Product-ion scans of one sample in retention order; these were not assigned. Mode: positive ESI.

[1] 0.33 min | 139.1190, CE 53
	83.0957/291
	92.0034/370
	92.1101/371
	95.0726/340
	98.0604/809
	121.0399/999

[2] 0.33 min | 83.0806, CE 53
	54.6948/908
	54.9235/881
	71.9639/999

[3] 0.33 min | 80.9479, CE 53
	53.9979/465
	54.0343/999
	76.9243/17

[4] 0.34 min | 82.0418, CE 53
	53.8420/534
	55.0375/999
	56.7570/555
	57.4661/558
	63.6596/531
	75.2995/613
	79.4857/534

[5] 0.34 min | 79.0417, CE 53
	50.2992/73
	52.0186/999
	52.3739/93
	79.0415/137

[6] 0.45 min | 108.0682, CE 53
	66.0339/999
	92.5528/824
	99.5283/912

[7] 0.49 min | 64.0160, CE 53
	54.4231/368
	64.0184/999

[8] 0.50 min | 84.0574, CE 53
	56.0499/999
	58.9802/466
	62.0214/616

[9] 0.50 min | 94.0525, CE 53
	52.0185/572
	53.0266/556
	60.8868/499
	92.0017/999

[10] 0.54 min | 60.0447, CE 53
	52.8620/44
	60.0447/999

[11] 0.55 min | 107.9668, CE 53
	62.9999/653
	67.0417/907
	72.0306/999

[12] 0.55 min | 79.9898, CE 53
	59.0003/750
	68.6568/999
	77.0448/880

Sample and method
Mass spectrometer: Thermo Q Exactive Orbitrap
Preparation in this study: Duodenal content extracted with acetone/acetonitrile/methanol with amino acid internal standards; HILIC (ZIC-HILIC) LC-MS/MS on Q Exactive Orbitrap, polarity switching, data-dependent MS2; QC-based normalization.
Run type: pooled QC
Run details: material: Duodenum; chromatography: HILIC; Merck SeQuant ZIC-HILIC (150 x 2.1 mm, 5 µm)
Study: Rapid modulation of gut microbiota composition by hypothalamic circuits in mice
